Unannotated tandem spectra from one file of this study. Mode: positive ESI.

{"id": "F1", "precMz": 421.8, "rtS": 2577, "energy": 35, "mz": [317.0,318.0,330.8,331.9,348.4,349.7,362.9,364.1,377.1,378.0,379.0,381.4,382.3,392.7,401.2,403.1,404.1,407.2,412.0,412.7,420.0,422.0], "relInt": [15,18,27,100,26,37,12,12,22,22,12,11,12,19,10,20,19,12,27,28,12,14]}

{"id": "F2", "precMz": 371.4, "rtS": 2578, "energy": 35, "mz": [244.0,244.9,261.8,288.1,300.9,306.9,314.5,316.5,326.9,329.1,342.8,344.8,347.9,351.3,353.0,354.1,356.1,357.5,360.7,361.9,362.7,365.7], "relInt": [43,92,28,24,26,24,38,25,60,27,47,50,62,25,100,43,26,26,37,95,29,30]}

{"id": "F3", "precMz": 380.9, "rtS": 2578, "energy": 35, "mz": [293.0,308.4,309.1,310.7,318.9,321.4,322.4,324.0,325.7,336.0,337.0,337.9,354.4,355.1,362.3,363.2,364.2,365.8,368.7,371.3,372.0,380.9], "relInt": [36,23,18,16,24,17,21,17,16,28,84,34,18,19,31,46,16,17,14,30,38,100]}

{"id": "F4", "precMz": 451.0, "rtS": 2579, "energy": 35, "mz": [363.0,376.7,377.9,378.8,379.9,386.7,394.5,406.2,406.8,407.9,411.8,424.7,425.7,430.9,431.9,433.1,435.4,436.4,438.2,441.3,442.1,450.8], "relInt": [27,26,21,24,21,37,21,27,70,41,20,100,25,22,25,34,31,47,22,80,80,75]}

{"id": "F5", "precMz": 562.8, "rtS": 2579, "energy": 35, "mz": [471.0,481.3,489.1,496.4,500.3,502.0,503.1,504.5,505.3,518.3,520.2,544.3,545.1,546.2,546.9,550.5,551.3,552.3,553.7,554.8,556.1,562.7], "relInt": [9,7,10,7,7,10,19,11,7,21,7,22,43,7,9,7,8,7,100,8,9,12]}

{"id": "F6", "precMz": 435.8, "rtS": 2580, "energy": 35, "mz": [300.3,331.8,345.9,363.0,363.9,374.7,377.0,391.1,392.1,392.8,394.1,409.7,410.8,417.2,418.1,420.6,421.5,425.7,426.4,427.1,429.8,435.9], "relInt": [9,13,35,11,14,9,10,12,18,11,13,11,8,11,14,12,9,13,34,100,10,10]}

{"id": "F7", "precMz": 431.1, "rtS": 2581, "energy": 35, "mz": [302.9,342.1,343.0,358.1,358.9,359.9,360.8,367.0,386.9,387.8,402.8,404.6,406.8,412.2,413.2,414.2,415.8,416.9,421.1,422.2,423.0,431.3], "relInt": [29,47,68,32,51,100,69,26,70,34,37,42,27,31,56,38,44,61,92,44,30,62]}

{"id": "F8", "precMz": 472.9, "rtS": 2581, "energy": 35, "mz": [345.3,346.2,397.2,407.3,408.5,410.6,421.1,429.3,431.5,454.2,455.0,456.2,457.2,458.1,459.9,461.1,462.2,463.4,464.2,465.6,467.3,472.8], "relInt": [100,17,15,18,16,21,21,19,19,37,53,15,22,16,15,41,25,84,60,27,15,63]}

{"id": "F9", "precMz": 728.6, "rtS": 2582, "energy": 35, "mz": [271.2,288.1,441.1,710.5,711.6], "relInt": [4,100,5,6,10]}

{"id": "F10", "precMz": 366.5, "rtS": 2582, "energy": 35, "mz": [185.0,186.0,186.9,213.1,214.1,215.1,216.1,260.6,281.5,282.3,288.2,289.3,291.2,307.0,309.1,323.0,338.6,346.8,349.1,350.3,357.5,366.4], "relInt": [41,34,14,100,80,42,25,21,17,15,33,40,12,24,10,10,9,9,15,12,13,9]}

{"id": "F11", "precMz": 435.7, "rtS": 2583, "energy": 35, "mz": [331.8,345.8,362.0,362.9,363.8,365.8,375.0,376.9,378.7,379.9,391.0,391.9,393.0,394.2,415.2,417.1,417.9,423.9,426.8,429.2,433.7,435.6], "relInt": [16,37,10,18,17,10,9,14,8,9,8,15,14,13,10,15,17,8,100,13,9,11]}

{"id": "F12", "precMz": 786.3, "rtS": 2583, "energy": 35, "mz": [288.2,443.3,498.2,499.3,513.3,555.6,556.6,572.5,573.3,574.3,655.6,707.6,713.7,725.5,726.5,741.5,742.4,746.4,767.5,768.5,776.7,777.6], "relInt": [94,10,25,24,10,11,12,53,61,65,10,10,16,100,80,26,11,11,64,58,13,12]}

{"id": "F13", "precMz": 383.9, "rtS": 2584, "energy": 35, "mz": [304.2,305.0,374.8,383.8], "relInt": [14,9,100,5]}

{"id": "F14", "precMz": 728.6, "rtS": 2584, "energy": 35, "mz": [288.2,441.2,710.7,711.6], "relInt": [100,6,8,8]}

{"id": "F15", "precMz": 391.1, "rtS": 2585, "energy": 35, "mz": [227.2,242.2,276.6,281.9,318.9,319.8,324.6,330.4,333.1,334.7,346.0,346.9,347.7,352.0,352.7,364.5,372.2,373.1,380.7,381.7,382.4,390.8], "relInt": [35,8,8,6,11,11,7,5,60,5,12,36,56,13,6,8,5,7,8,15,100,9]}

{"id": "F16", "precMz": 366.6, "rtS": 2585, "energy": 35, "mz": [185.1,186.1,213.0,214.0,215.1,239.9,247.1,261.1,284.1,288.2,289.2,290.2,303.0,321.0,322.3,323.1,326.0,348.1,349.2,355.7,357.9,366.7], "relInt": [42,46,100,54,46,32,20,18,21,27,24,29,26,23,39,42,22,26,74,18,31,87]}

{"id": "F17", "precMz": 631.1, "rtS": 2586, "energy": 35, "mz": [272.1,288.1,289.4,345.2,353.3,440.3,460.4,555.1,556.4,573.4,575.5,587.4,588.3,612.3,613.4,614.4,615.6,617.8,618.7,621.4,622.2,623.2], "relInt": [12,100,61,8,5,5,6,9,8,6,15,7,7,12,35,9,11,5,19,19,9,5]}

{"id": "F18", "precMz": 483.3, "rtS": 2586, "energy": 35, "mz": [182.1,240.1,241.1,325.0,353.1,354.1,356.9,392.9,397.1,410.3,419.2,422.3,438.2,440.1,465.1,465.8,467.9,471.3,472.3,473.7,474.5,483.7], "relInt": [6,37,6,23,64,19,8,8,7,10,7,7,20,15,11,9,8,100,6,8,13,9]}

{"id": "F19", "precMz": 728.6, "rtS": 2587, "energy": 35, "mz": [288.2,441.3,710.6,711.5], "relInt": [100,5,6,10]}

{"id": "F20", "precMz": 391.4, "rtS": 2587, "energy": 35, "mz": [227.2,242.0,305.2,311.9,318.6,319.7,333.1,333.8,346.4,347.3,347.9,352.2,352.9,373.2,382.4], "relInt": [21,5,5,10,9,10,28,5,10,19,38,13,4,7,100]}

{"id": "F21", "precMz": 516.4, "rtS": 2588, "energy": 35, "mz": [288.3], "relInt": [100]}

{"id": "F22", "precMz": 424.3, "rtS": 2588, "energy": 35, "mz": [333.9,335.0,338.8,349.8,352.4,361.9,367.8,379.1,379.8,380.9,396.5,397.7,405.4,406.3,407.2,411.2,412.1,414.0,415.0,415.7,418.5,424.5], "relInt": [37,30,27,32,50,27,26,36,97,60,25,100,76,54,26,58,28,27,85,50,39,32]}

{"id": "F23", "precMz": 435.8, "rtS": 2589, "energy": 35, "mz": [331.9,345.8,353.2,363.0,363.8,371.2,375.2,376.9,391.9,393.0,394.0,407.9,409.5,417.1,418.0,419.0,421.1,423.2,426.7,427.6,433.9,435.8], "relInt": [14,33,6,10,11,7,7,7,14,6,6,7,8,8,10,8,6,6,100,14,7,7]}

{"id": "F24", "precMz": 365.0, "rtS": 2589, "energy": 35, "mz": [185.2,213.1,281.3,288.3], "relInt": [50,100,10,41]}

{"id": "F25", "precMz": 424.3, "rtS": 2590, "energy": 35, "mz": [333.8,351.5,353.4,359.9,364.1,366.9,379.7,380.9,382.7,396.1,397.7,398.9,399.9,405.3,406.2,407.3,410.0,412.0,413.9,415.0,415.8,417.5], "relInt": [29,25,17,29,19,27,66,64,20,19,66,16,33,17,46,18,17,19,25,100,73,17]}

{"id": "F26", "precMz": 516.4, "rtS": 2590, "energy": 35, "mz": [288.1,498.2], "relInt": [100,5]}

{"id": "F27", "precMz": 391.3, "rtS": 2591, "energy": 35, "mz": [175.0,227.2,242.2,270.2,300.9,305.2,312.0,318.9,319.6,323.2,324.6,326.2,331.9,333.1,333.8,346.6,347.5,348.3,352.4,373.1,373.9,382.4], "relInt": [5,32,7,6,5,5,9,13,6,5,7,7,5,35,8,24,60,12,23,9,6,100]}

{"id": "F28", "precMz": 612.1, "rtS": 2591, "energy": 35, "mz": [355.1,356.1,484.7,520.7,537.1,537.8,539.7,541.3,543.0,547.4,548.5,549.5,550.6,566.9,568.0,570.2,593.7,596.6,599.7,602.0,603.1,603.8], "relInt": [70,100,23,28,29,25,43,24,22,21,34,22,21,38,38,30,47,34,74,26,43,26]}

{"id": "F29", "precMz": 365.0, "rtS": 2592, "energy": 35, "mz": [185.1,213.1,281.2,288.3], "relInt": [51,100,10,42]}

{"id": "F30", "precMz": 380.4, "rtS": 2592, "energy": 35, "mz": [213.0,273.7,289.7,291.8,307.7,308.9,309.9,316.2,320.3,325.2,335.9,336.9,338.8,353.0,362.0,362.8,365.5,368.2,369.5,370.9,371.9,377.0], "relInt": [31,24,22,71,100,17,23,21,19,25,67,41,17,17,27,50,17,22,19,59,31,26]}
